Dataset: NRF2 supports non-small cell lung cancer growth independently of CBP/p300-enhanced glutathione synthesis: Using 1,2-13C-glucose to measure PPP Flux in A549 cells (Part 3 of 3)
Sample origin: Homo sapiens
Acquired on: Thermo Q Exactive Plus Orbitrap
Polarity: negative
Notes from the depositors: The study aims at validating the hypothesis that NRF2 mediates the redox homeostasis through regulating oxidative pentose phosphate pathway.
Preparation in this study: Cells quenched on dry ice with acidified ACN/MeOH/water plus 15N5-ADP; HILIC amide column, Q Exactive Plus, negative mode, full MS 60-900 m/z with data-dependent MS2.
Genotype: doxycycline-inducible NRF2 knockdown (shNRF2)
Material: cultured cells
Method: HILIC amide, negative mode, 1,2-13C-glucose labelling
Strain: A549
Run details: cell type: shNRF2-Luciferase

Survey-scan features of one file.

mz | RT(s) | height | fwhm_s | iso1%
123.901 | 212 | 2.4e6 | 2 | -
135.067 | 212 | 7.6e5 | 4 | -
337.906 | 212 | 5.1e5 | 6 | -
245.975 | 212 | 4.4e5 | 6 | -
130.050 | 213 | 2.3e6 | 4 | -
174.955 | 213 | 3.6e5 | 8 | -
132.057 | 213 | 4.3e5 | 4 | -
243.968 | 213 | 3.4e5 | 6 | -
125.035 | 213 | 2.8e5 | 23 | -
337.013 | 213 | 2.9e5 | 5 | -
111.019 | 213 | 2.0e6 | 13 | -
87.008 | 213 | 1.1e6 | 12 | -
223.019 | 214 | 1.8e6 | 14 | -
125.899 | 214 | 8.5e5 | 2 | -
225.025 | 214 | 5.7e5 | 14 | -
83.024 | 214 | 3.6e5 | 7 | -
346.872 | 214 | 4.8e5 | 7 | -
143.034 | 214 | 4.7e5 | 6 | -
125.023 | 214 | 4.1e5 | 5 | -
248.960 | 214 | 3.8e5 | 19 | -
117.018 | 214 | 3.8e5 | 3 | -
348.870 | 214 | 3.8e5 | 6 | -
395.049 | 214 | 3.0e5 | 3 | -
145.050 | 214 | 1.3e6 | 2 | -
121.041 | 214 | 5.1e5 | 4 | -
353.193 | 214 | 4.6e5 | 2 | -
133.041 | 214 | 3.5e5 | 4 | -
292.987 | 214 | 2.8e5 | 7 | -
179.055 | 215 | 4.1e6 | 8 | 7
115.030 | 215 | 1.6e6 | 5 | -
71.013 | 215 | 1.4e6 | 7 | 12
242.101 | 215 | 1.4e6 | 1 | -
244.108 | 215 | 8.9e5 | 1 | -
103.030 | 215 | 7.4e5 | 5 | -
130.089 | 215 | 7.0e5 | 1 | -
119.034 | 215 | 6.9e5 | 10 | -
131.034 | 215 | 3.0e5 | 7 | -
112.039 | 215 | 2.8e5 | 5 | -
198.074 | 215 | 1.9e6 | 2 | -
163.051 | 215 | 1.3e6 | 6 | -
88.996 | 215 | 1.2e6 | 2 | -
145.041 | 215 | 1.0e6 | 4 | -
73.019 | 215 | 9.2e5 | 7 | -
312.158 | 215 | 9.1e5 | 2 | -
161.045 | 215 | 7.0e5 | 4 | -
310.151 | 215 | 6.0e5 | 2 | -
227.068 | 215 | 5.9e5 | 4 | -
127.000 | 215 | 2.6e6 | 9 | -
219.018 | 215 | 1.3e6 | 2 | -
217.012 | 215 | 1.2e6 | 2 | -
221.025 | 215 | 3.5e5 | 2 | -
264.934 | 216 | 4.3e5 | 1 | -
172.985 | 216 | 3.0e6 | 4 | 7
129.962 | 216 | 1.9e6 | 1 | -
174.992 | 216 | 1.8e6 | 4 | -
196.946 | 216 | 1.1e6 | 5 | -
210.962 | 216 | 3.2e5 | 5 | -
280.908 | 217 | 2.2e6 | 5 | -
364.870 | 217 | 1.7e6 | 4 | 8
340.909 | 217 | 3.6e5 | 3 | -
448.831 | 217 | 8.7e5 | 4 | 10
532.793 | 217 | 7.8e5 | 4 | -
616.754 | 217 | 3.3e5 | 4 | -
131.960 | 217 | 3.3e5 | 3 | -
370.815 | 217 | 3.1e5 | 3 | -
118.930 | 217 | 2.1e6 | 2 | -
120.927 | 217 | 8.3e5 | 3 | -
468.802 | 217 | 3.7e5 | 3 | -
566.779 | 217 | 3.6e5 | 3 | -
548.767 | 218 | 4.6e6 | 2 | 10
478.821 | 218 | 4.5e6 | 3 | 11
562.782 | 218 | 3.4e6 | 3 | 11
226.936 | 218 | 2.3e6 | 3 | 6
632.728 | 218 | 2.0e6 | 2 | 13
492.837 | 218 | 1.5e6 | 3 | -
156.990 | 218 | 9.3e5 | 3 | -
716.690 | 218 | 8.6e5 | 2 | 13
730.706 | 218 | 7.6e5 | 2 | 16
465.933 | 218 | 5.2e5 | 3 | -
384.840 | 218 | 4.3e5 | 3 | -
552.764 | 218 | 3.4e5 | 2 | -
482.818 | 218 | 3.4e5 | 2 | -
408.875 | 218 | 1.9e6 | 3 | -
646.744 | 218 | 1.8e6 | 2 | 11
576.798 | 218 | 1.3e6 | 3 | 12
324.914 | 218 | 1.3e6 | 3 | 8
381.972 | 218 | 8.2e5 | 3 | 13
462.847 | 218 | 6.7e5 | 4 | -
660.760 | 218 | 6.5e5 | 3 | -
410.873 | 218 | 5.6e5 | 3 | -
494.835 | 218 | 5.5e5 | 3 | -
286.854 | 218 | 5.4e5 | 3 | -
300.879 | 218 | 4.3e5 | 3 | -
630.770 | 218 | 3.7e5 | 4 | -
118.930 | 218 | 1.9e6 | 2 | -
378.886 | 218 | 1.0e6 | 4 | 7
130.089 | 218 | 6.0e5 | 1 | -
228.064 | 218 | 5.4e5 | 2 | -
298.010 | 218 | 3.8e5 | 3 | -
662.758 | 218 | 3.6e5 | 3 | -
282.907 | 218 | 3.2e5 | 5 | -
302.065 | 219 | 6.4e5 | 2 | -
546.809 | 219 | 5.8e5 | 4 | -
218.103 | 219 | 3.3e6 | 2 | 10
294.924 | 219 | 9.3e5 | 5 | -
131.090 | 220 | 1.6e6 | 3 | -
289.102 | 220 | 1.2e6 | 2 | 10
371.047 | 220 | 5.2e5 | 2 | 21
130.930 | 220 | 1.5e6 | 4 | 4
89.940 | 220 | 4.3e5 | 7 | -
115.030 | 220 | 1.6e6 | 2 | -
71.013 | 220 | 1.3e6 | 2 | -
134.063 | 220 | 3.6e5 | 1 | -
135.067 | 221 | 2.8e6 | 2 | -
88.039 | 221 | 2.1e6 | 1 | 4
214.012 | 221 | 6.2e5 | 2 | -
198.038 | 221 | 3.0e5 | 2 | -
133.060 | 221 | 3.2e5 | 3 | -
111.019 | 221 | 2.0e6 | 12 | -
312.121 | 221 | 6.5e5 | 3 | 12
307.112 | 222 | 1.6e6 | 2 | 17
103.030 | 222 | 1.0e6 | 3 | -
225.061 | 222 | 7.3e5 | 7 | -
114.935 | 222 | 2.0e6 | 3 | -
133.041 | 222 | 4.5e5 | 3 | -
179.055 | 223 | 4.2e6 | 7 | 7
73.019 | 223 | 1.8e6 | 3 | -
113.023 | 223 | 1.4e6 | 4 | -
227.068 | 223 | 9.7e5 | 5 | -
61.019 | 223 | 4.8e5 | 4 | -
312.158 | 223 | 4.3e5 | 4 | 11
131.034 | 223 | 4.3e5 | 6 | -
160.061 | 223 | 4.8e6 | 2 | 9
115.030 | 223 | 3.1e6 | 4 | -
271.095 | 223 | 3.0e6 | 4 | 11
71.013 | 223 | 2.6e6 | 3 | 11
163.051 | 223 | 2.2e6 | 6 | 7
273.102 | 223 | 1.5e6 | 5 | 7
145.041 | 223 | 1.3e6 | 7 | -
103.030 | 223 | 1.2e6 | 3 | -
101.023 | 223 | 1.2e6 | 8 | -
161.045 | 223 | 9.4e5 | 7 | -
337.906 | 223 | 6.4e5 | 10 | -
114.027 | 223 | 3.7e5 | 4 | -
265.066 | 223 | 2.9e5 | 4 | -
131.090 | 223 | 1.2e6 | 8 | -
269.088 | 223 | 9.8e5 | 5 | 15
133.041 | 223 | 4.9e5 | 3 | -
140.985 | 223 | 3.2e5 | 13 | -
114.935 | 224 | 2.6e6 | 2 | -
144.972 | 224 | 1.2e6 | 10 | -
217.119 | 224 | 6.9e5 | 2 | -
268.104 | 224 | 6.8e5 | 2 | -
136.006 | 224 | 3.2e5 | 2 | -
60.016 | 224 | 4.4e6 | 2 | -
226.112 | 224 | 1.0e6 | 2 | 13
312.130 | 224 | 7.0e5 | 2 | 20
314.137 | 224 | 5.8e5 | 2 | 11
212.979 | 225 | 1.6e6 | 14 | -
88.003 | 225 | 1.4e6 | 2 | -
371.149 | 225 | 1.2e6 | 3 | 18
257.079 | 225 | 1.0e6 | 2 | 9
116.927 | 225 | 7.4e5 | 2 | -
102.018 | 225 | 6.1e5 | 2 | -
115.039 | 225 | 5.6e5 | 12 | -
255.072 | 225 | 4.5e5 | 2 | -
179.047 | 225 | 3.6e5 | 3 | -
298.115 | 225 | 3.5e5 | 2 | -
142.050 | 225 | 2.9e5 | 2 | -
168.989 | 225 | 3.8e6 | 4 | -
114.935 | 225 | 3.2e6 | 3 | 2
75.008 | 225 | 2.4e6 | 2 | 4
123.901 | 225 | 1.3e6 | 6 | -
217.039 | 225 | 1.0e6 | 5 | -
134.894 | 225 | 6.0e5 | 1 | -
121.028 | 225 | 4.2e5 | 16 | -
215.032 | 225 | 4.1e5 | 6 | -
373.156 | 225 | 3.7e5 | 1 | 20
219.036 | 225 | 3.4e5 | 5 | -
91.002 | 225 | 3.1e5 | 1 | -
125.899 | 225 | 3.6e5 | 3 | -
121.041 | 225 | 8.3e5 | 6 | -
369.152 | 225 | 7.4e5 | 2 | 16
217.083 | 225 | 4.8e5 | 2 | -
116.034 | 226 | 3.3e6 | 2 | 7
328.116 | 226 | 2.4e6 | 2 | 12
98.024 | 226 | 2.0e6 | 2 | 5
326.110 | 226 | 1.2e6 | 2 | 13
104.034 | 226 | 7.6e5 | 2 | -
330.114 | 226 | 4.7e6 | 4 | 10
328.107 | 226 | 2.0e6 | 4 | 16
74.024 | 226 | 1.8e6 | 2 | 3
214.033 | 226 | 1.3e6 | 3 | 7
331.055 | 226 | 1.3e6 | 2 | 16
315.081 | 226 | 9.2e5 | 2 | 13
228.049 | 226 | 8.8e5 | 3 | -
244.023 | 226 | 5.5e5 | 3 | -
84.044 | 226 | 4.7e5 | 2 | -
246.997 | 226 | 2.9e5 | 2 | -
230.007 | 226 | 9.2e5 | 3 | 9
